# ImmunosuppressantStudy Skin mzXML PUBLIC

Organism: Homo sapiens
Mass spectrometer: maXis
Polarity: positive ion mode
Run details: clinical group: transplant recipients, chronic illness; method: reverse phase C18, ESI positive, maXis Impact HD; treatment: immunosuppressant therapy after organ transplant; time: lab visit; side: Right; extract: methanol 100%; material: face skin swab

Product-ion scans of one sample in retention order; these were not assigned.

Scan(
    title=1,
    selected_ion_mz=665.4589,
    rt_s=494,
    mz=[133.087, 184.073, 283.262, 284.267, 311.296, 312.295, 363.173, 377.218, 383.138, 439.204, 440.205, 495.266, 496.266, 551.326, 552.330, 607.389, 663.451, 665.459],
    intensity=[172, 302, 999, 186, 254, 116, 144, 123, 168, 449, 131, 780, 256, 531, 211, 247, 399, 476]
)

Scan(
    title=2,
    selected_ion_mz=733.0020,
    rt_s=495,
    mz=[283.263, 284.266, 285.269, 311.295, 377.212, 421.238, 733.003],
    intensity=[999, 232, 43, 74, 44, 31, 294]
)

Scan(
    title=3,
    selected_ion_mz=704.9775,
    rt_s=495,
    mz=[133.087, 177.112, 221.133, 283.175, 283.263, 284.266, 309.278, 311.294, 312.296, 333.185, 339.326, 340.330, 377.217, 421.240, 451.232, 683.391, 701.396, 702.506],
    intensity=[65, 88, 38, 43, 999, 291, 37, 286, 42, 57, 696, 124, 81, 69, 53, 37, 37, 37]
)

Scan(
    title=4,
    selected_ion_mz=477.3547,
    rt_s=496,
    mz=[97.062, 189.055, 250.071, 283.269, 299.054, 306.141, 307.116, 311.295, 362.192, 414.347, 418.206, 419.232, 475.337, 477.354],
    intensity=[36, 36, 36, 27, 29, 46, 31, 37, 30, 38, 38, 27, 38, 999]
)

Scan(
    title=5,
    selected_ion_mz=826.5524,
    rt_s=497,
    mz=[89.062, 133.085, 175.100, 177.112, 283.180, 283.263, 284.265, 311.294, 312.298, 333.191, 377.216, 413.267, 421.244, 463.247, 595.325, 822.586, 823.525, 823.599],
    intensity=[90, 145, 49, 123, 74, 999, 292, 511, 187, 48, 55, 53, 46, 54, 47, 56, 53, 78]
)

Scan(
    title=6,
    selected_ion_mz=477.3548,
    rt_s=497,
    mz=[85.062, 93.068, 109.063, 119.090, 177.127, 198.181, 227.058, 249.064, 250.064, 251.048, 283.262, 306.136, 307.138, 362.198, 379.182, 413.256, 475.407, 477.356],
    intensity=[75, 71, 73, 77, 63, 69, 105, 95, 77, 71, 52, 75, 141, 176, 61, 61, 52, 999]
)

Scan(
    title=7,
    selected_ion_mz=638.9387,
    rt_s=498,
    mz=[133.087, 177.110, 221.140, 283.264, 311.294, 312.295, 339.325, 340.328, 429.246],
    intensity=[103, 47, 31, 45, 109, 35, 999, 223, 31]
)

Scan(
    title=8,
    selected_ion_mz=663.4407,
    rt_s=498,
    mz=[133.084, 184.070, 211.092, 283.263, 311.292, 339.325, 377.210, 383.142, 439.202, 495.264, 496.269, 551.328, 552.329, 553.323, 607.391, 608.396, 661.451, 663.451],
    intensity=[183, 153, 107, 405, 218, 264, 111, 169, 325, 999, 299, 716, 171, 146, 239, 163, 250, 625]
)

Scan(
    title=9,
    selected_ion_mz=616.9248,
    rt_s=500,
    mz=[89.060, 133.087, 135.116, 177.112, 211.137, 229.187, 283.260, 333.167, 335.183, 339.325, 340.329, 409.338, 410.347, 421.237, 465.269, 614.432, 614.940, 615.424],
    intensity=[39, 36, 35, 36, 33, 36, 48, 43, 59, 999, 327, 48, 40, 45, 33, 97, 68, 67]
)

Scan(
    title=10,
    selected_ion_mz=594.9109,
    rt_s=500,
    mz=[133.087, 177.112, 311.293, 339.326, 340.327, 377.214, 421.237],
    intensity=[74, 39, 58, 999, 245, 35, 35]
)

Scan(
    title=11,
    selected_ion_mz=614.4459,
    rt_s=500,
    mz=[124.083, 133.087, 147.066, 177.109, 221.139, 283.177, 283.260, 284.268, 311.294, 333.170, 339.325, 340.330, 341.328, 357.246, 391.354, 409.345, 467.371, 614.438],
    intensity=[63, 87, 65, 94, 63, 63, 264, 118, 197, 100, 999, 272, 75, 61, 66, 72, 66, 190]
)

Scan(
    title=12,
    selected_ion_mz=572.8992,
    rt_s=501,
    mz=[89.060, 97.102, 133.084, 177.113, 295.300, 317.169, 339.326, 340.330, 341.331, 485.328, 569.315, 571.392],
    intensity=[55, 36, 53, 59, 31, 40, 999, 260, 39, 32, 43, 32]
)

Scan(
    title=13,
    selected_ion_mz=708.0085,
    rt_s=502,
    mz=[283.263, 284.267, 311.295],
    intensity=[999, 206, 49]
)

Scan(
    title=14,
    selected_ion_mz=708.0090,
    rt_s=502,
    mz=[283.263, 284.266],
    intensity=[999, 211]
)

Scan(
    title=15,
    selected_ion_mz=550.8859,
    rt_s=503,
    mz=[95.085, 107.049, 123.045, 123.079, 131.014, 133.086, 161.096, 177.082, 209.116, 210.117, 267.112, 312.296, 334.201, 339.325, 340.330, 359.225, 377.207, 383.354],
    intensity=[60, 43, 39, 45, 38, 107, 59, 41, 52, 39, 43, 44, 38, 999, 159, 42, 42, 53]
)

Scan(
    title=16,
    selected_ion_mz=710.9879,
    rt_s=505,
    mz=[283.263, 284.266, 285.268, 311.293, 377.215, 710.987],
    intensity=[999, 200, 31, 41, 34, 437]
)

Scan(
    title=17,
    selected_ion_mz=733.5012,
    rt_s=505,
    mz=[255.232, 283.262, 284.266, 285.268, 311.293, 377.215, 733.501],
    intensity=[51, 999, 255, 35, 51, 48, 241]
)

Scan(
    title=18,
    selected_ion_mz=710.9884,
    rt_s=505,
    mz=[283.263, 284.266, 285.269, 377.214, 710.988],
    intensity=[999, 236, 41, 35, 365]
)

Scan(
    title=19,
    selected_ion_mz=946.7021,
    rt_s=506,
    mz=[89.061, 133.086, 177.113, 283.262, 284.266, 311.293, 339.325, 340.329, 341.335, 383.353, 471.404, 533.381, 943.620, 946.696],
    intensity=[44, 146, 68, 167, 51, 87, 999, 254, 38, 41, 30, 30, 34, 153]
)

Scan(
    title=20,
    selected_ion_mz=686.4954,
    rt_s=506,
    mz=[133.085, 227.127, 245.136, 283.262, 284.267, 285.267, 311.291, 511.405],
    intensity=[35, 72, 30, 999, 292, 50, 86, 31]
)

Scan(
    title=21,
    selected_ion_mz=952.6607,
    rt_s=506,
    mz=[177.114, 199.094, 267.267, 283.261, 284.261, 293.218, 311.293, 340.325, 599.511, 657.508, 711.493, 732.998, 879.728, 916.741, 949.620, 949.681, 950.625, 952.659],
    intensity=[86, 81, 80, 417, 101, 92, 225, 83, 100, 139, 86, 83, 162, 84, 86, 87, 126, 999]
)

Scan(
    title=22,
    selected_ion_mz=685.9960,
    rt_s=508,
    mz=[89.060, 283.263, 284.266, 311.296, 312.298],
    intensity=[32, 999, 193, 41, 35]
)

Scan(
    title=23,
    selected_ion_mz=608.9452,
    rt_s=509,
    mz=[115.112, 125.096, 155.077, 173.153, 175.135, 227.202, 231.193, 279.200, 283.264, 284.269, 311.294, 312.224, 312.300, 313.273, 371.244, 411.367, 429.276, 605.394],
    intensity=[377, 407, 384, 999, 369, 307, 453, 361, 938, 384, 692, 338, 346, 407, 331, 315, 453, 361]
)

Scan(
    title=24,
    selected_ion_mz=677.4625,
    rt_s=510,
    mz=[211.095, 213.112, 283.262, 284.267, 285.267, 293.176, 311.295, 317.168, 377.227, 391.244, 399.241, 418.229, 419.248, 489.350, 523.358, 674.472, 675.477, 677.460],
    intensity=[132, 89, 999, 204, 81, 152, 89, 80, 78, 74, 86, 124, 93, 151, 77, 238, 339, 641]
)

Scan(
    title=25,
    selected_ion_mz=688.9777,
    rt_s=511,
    mz=[227.129, 283.263, 284.267, 285.270, 431.276, 688.976],
    intensity=[49, 999, 241, 39, 47, 475]
)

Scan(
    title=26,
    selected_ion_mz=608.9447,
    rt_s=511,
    mz=[117.091, 149.095, 151.088, 153.089, 173.155, 175.133, 197.123, 221.131, 231.194, 232.197, 235.165, 283.262, 297.200, 311.294, 323.181, 371.245, 445.320, 606.439],
    intensity=[991, 309, 327, 363, 478, 318, 363, 318, 425, 380, 336, 885, 327, 999, 407, 380, 380, 566]
)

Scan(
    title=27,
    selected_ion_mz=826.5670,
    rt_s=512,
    mz=[183.103, 227.125, 239.145, 261.183, 283.263, 284.266, 285.263, 297.283, 311.293, 312.262, 399.235, 483.371, 521.343, 551.317, 559.356, 823.524, 823.576, 824.562],
    intensity=[149, 144, 157, 146, 880, 235, 144, 190, 999, 163, 157, 155, 130, 144, 149, 135, 171, 235]
)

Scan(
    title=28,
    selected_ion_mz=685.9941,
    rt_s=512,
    mz=[283.263, 284.266],
    intensity=[999, 191]
)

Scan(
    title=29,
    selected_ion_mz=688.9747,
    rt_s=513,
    mz=[283.263, 284.266, 285.268, 688.974],
    intensity=[999, 242, 30, 484]
)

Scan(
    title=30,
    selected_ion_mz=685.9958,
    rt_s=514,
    mz=[283.263, 284.266],
    intensity=[999, 185]
)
